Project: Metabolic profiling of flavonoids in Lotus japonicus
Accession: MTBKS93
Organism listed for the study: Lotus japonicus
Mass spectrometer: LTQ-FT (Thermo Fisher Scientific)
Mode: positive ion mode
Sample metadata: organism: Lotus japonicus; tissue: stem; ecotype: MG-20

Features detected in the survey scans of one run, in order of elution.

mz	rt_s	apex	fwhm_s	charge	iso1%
622.270	2294	1.4e4	8	-	-
726.260	2299	1.5e4	9	1	45
235.180	2300	2.4e4	21	1	18
691.223	2300	1.8e4	10	1	42
756.270	2300	1.7e4	10	1	43
589.155	2300	1.3e4	12	1	27
695.292	2300	9.5e3	9	-	-
721.233	2300	9.2e3	13	1	38
578.150	2300	9.0e3	29	1	27
669.079	2300	8.9e3	10	-	-
629.147	2301	1.6e4	13	1	36
561.839	2306	1.3e4	124	-	-
271.188	2308	2.9e4	12	1	17
634.289	2308	1.7e4	10	1	40
484.239	2308	1.5e4	10	1	23
666.285	2308	1.4e4	14	-	-
1059.332	2308	1.1e4	9	1	43
1152.548	2308	7.8e3	8	-	-
1094.370	2308	7.3e3	10	-	-
562.341	2309	9.0e3	122	2	39
309.998	2310	1.9e4	23	-	-
249.206	2311	2.0e4	16	1	19
490.228	2311	9.9e3	13	-	-
271.188	2312	2.9e4	9	-	-
1135.551	2312	2.7e4	15	1	61
304.642	2312	7.9e3	14	-	-
1290.443	2312	7.5e3	10	1	86
235.180	2313	2.9e4	17	1	13
1244.383	2313	7.6e3	9	-	-
1128.372	2314	1.1e4	10	1	44
633.239	2317	1.1e4	9	1	32
1214.372	2318	2.6e4	9	1	58
656.255	2318	8.6e3	14	1	47
683.292	2319	1.8e4	11	1	35
695.292	2319	9.1e3	10	1	54
249.206	2320	1.9e4	4	-	-
1151.546	2320	1.2e4	9	1	71
271.188	2322	2.7e4	7	-	-
654.239	2323	1.2e4	9	1	41
807.142	2323	8.6e3	6	-	-
713.322	2323	8.5e3	12	1	31
775.205	2324	1.4e4	10	1	55
815.136	2324	1.1e4	7	1	37
459.222	2324	9.6e3	11	-	-
591.171	2324	8.7e3	8	-	-
635.254	2325	3.0e4	9	1	31
619.202	2325	1.0e4	9	1	25
657.236	2325	8.3e3	8	-	-
271.188	2327	2.5e4	12	1	18
222.434	2327	1.9e4	4	-	-
850.276	2328	2.3e4	12	1	41
868.286	2328	8.5e3	10	-	-
698.254	2329	1.9e4	7	2	81
694.257	2329	1.6e4	7	2	71
705.245	2329	1.6e4	9	1	39
222.430	2329	1.5e4	7	3	57
1290.443	2329	1.1e4	22	1	82
764.312	2329	1.1e4	10	-	-
890.268	2329	8.5e3	9	-	-
373.639	2329	7.6e3	7	-	-
686.271	2330	2.7e4	7	2	69
510.223	2330	2.5e4	11	1	27
235.180	2330	2.4e4	6	-	-
1355.570	2330	1.3e4	7	1	96
720.209	2330	8.3e3	8	-	-
819.985	2330	8.3e3	10	-	-
222.432	2331	2.5e4	9	3	46
344.640	2331	2.1e4	10	2	31
493.155	2331	1.8e4	8	2	46
1275.569	2331	1.6e4	8	1	75
344.637	2331	1.2e4	9	2	53
364.606	2331	1.2e4	9	2	31
635.271	2331	9.3e3	11	-	-
222.768	2331	9.1e3	10	-	-
222.433	2332	2.7e4	10	3	43
334.147	2332	1.9e4	10	2	32
1001.274	2332	9.4e3	9	-	-
711.261	2332	8.6e3	10	-	-
656.223	2332	8.3e3	9	-	-
526.218	2332	7.8e3	13	-	-
633.184	2333	1.6e4	8	2	75
1273.492	2333	1.2e4	6	1	44
728.211	2333	1.2e4	10	-	-
733.187	2333	8.1e3	8	-	-
949.173	2335	1.4e4	10	-	-
603.137	2335	1.1e4	5	-	-
1215.473	2335	8.7e3	12	1	78
1113.511	2335	7.7e3	12	2	144
615.043	2336	3.1e4	11	1	27
386.002	2336	2.1e4	17	-	-
1235.377	2336	2.0e4	8	1	59
895.101	2336	1.7e4	10	1	51
885.316	2336	1.0e4	5	-	-
720.126	2336	1.0e4	8	2	100
712.139	2336	9.7e3	11	-	-
605.088	2336	7.4e3	12	-	-
879.128	2337	2.1e4	11	1	46
1230.422	2337	1.9e4	8	1	54
692.349	2337	1.8e4	7	-	-
941.179	2337	1.7e4	9	1	37
743.165	2337	1.7e4	9	2	64
294.594	2337	1.5e4	12	2	43
417.038	2337	1.4e4	15	-	-
312.112	2337	1.3e4	11	2	64
925.206	2337	8.8e3	8	1	53
344.643	2337	7.7e3	3	-	-
822.317	2337	7.4e3	8	-	-
312.115	2337	2.7e4	11	2	27
541.171	2337	1.5e4	8	1	40
440.068	2337	1.4e4	13	2	74
314.592	2337	1.4e4	8	2	32
1147.383	2337	1.2e4	9	1	58
578.150	2337	1.2e4	14	-	-
885.145	2337	1.1e4	10	-	-
314.594	2337	9.9e3	12	2	45
295.098	2337	8.1e3	9	-	-
208.078	2337	7.7e3	8	-	-
523.160	2337	7.5e3	11	-	-
681.276	2338	2.9e4	11	1	36
623.037	2338	2.4e4	12	1	27
1142.427	2338	2.0e4	8	1	43
271.188	2338	2.0e4	4	-	-
501.197	2338	1.9e4	11	1	29
710.142	2338	1.8e4	12	-	-
583.106	2338	1.7e4	11	-	-
597.229	2338	1.0e4	9	-	-
559.170	2338	1.0e4	11	-	-
645.158	2338	9.3e3	9	-	-
627.033	2338	8.6e3	13	-	-
309.998	2339	2.2e4	26	-	-
599.071	2339	1.8e4	13	1	31
388.001	2339	1.5e4	13	1	25
388.160	2339	1.4e4	11	-	-
343.175	2339	1.3e4	8	-	-
699.168	2339	1.1e4	5	-	-
837.212	2339	1.0e4	9	-	-
1099.320	2339	8.9e3	7	-	-
1269.610	2339	8.3e3	5	-	-
894.092	2339	8.1e3	9	-	-
713.106	2339	8.1e3	8	-	-
259.602	2339	8.0e3	8	-	-
865.174	2340	2.0e4	10	1	65
519.198	2340	1.8e4	9	-	-
1054.433	2340	1.2e4	5	-	-
1059.387	2340	9.1e3	6	-	-
376.011	2340	7.4e3	15	-	-
718.252	2341	2.4e4	9	1	37
559.139	2341	1.4e4	9	2	47
259.604	2341	9.6e3	10	-	-
475.217	2341	7.8e3	7	-	-
304.642	2341	7.3e3	14	-	-
1244.383	2342	2.2e4	9	1	79
380.032	2342	1.5e4	137	-	-
1144.443	2342	9.1e3	8	-	-
492.244	2342	7.4e3	9	-	-
581.121	2343	1.4e4	11	-	-
583.117	2343	7.4e3	13	-	-
840.270	2345	1.8e4	8	1	34
853.275	2345	1.0e4	10	-	-
1045.319	2346	8.4e3	7	-	-
1053.314	2347	1.6e4	10	1	42
632.204	2347	8.5e3	8	-	-
271.188	2348	2.3e4	13	-	-
568.147	2348	2.3e4	10	-	-
249.206	2348	2.1e4	19	1	18
617.168	2348	1.8e4	10	1	27
1012.479	2348	1.0e4	8	-	-
927.276	2348	9.5e3	12	-	-
245.112	2348	8.8e3	10	2	48
999.314	2349	2.8e4	8	1	55
473.194	2349	2.2e4	11	1	25
495.175	2349	1.8e4	11	1	26
245.114	2349	1.6e4	10	2	26
580.137	2349	1.5e4	10	1	27
609.174	2349	1.2e4	10	1	29
983.342	2349	1.2e4	6	-	-
236.601	2349	9.6e3	10	-	-
989.360	2349	8.6e3	10	1	40
235.180	2350	3.0e4	14	-	-
291.097	2350	2.3e4	11	-	-
763.292	2350	1.9e4	9	-	-
621.163	2350	7.9e3	8	-	-
967.377	2351	2.4e4	9	1	43
825.205	2351	2.0e4	9	1	43
785.274	2351	1.8e4	9	1	43
1011.304	2351	1.5e4	7	1	62
455.191	2351	1.1e4	10	-	-
607.188	2351	9.0e3	11	2	76
247.592	2351	8.7e3	10	-	-
569.151	2351	7.9e3	11	-	-
791.206	2352	1.5e4	12	1	51
598.685	2352	1.4e4	6	2	43
1116.329	2352	1.2e4	10	1	70
245.116	2352	1.1e4	9	2	27
921.335	2352	9.5e3	8	-	-
878.306	2352	9.4e3	11	-	-
817.210	2352	9.3e3	8	1	41
1046.511	2352	7.5e3	8	-	-
236.602	2352	7.4e3	9	-	-
916.380	2353	1.8e4	11	1	50
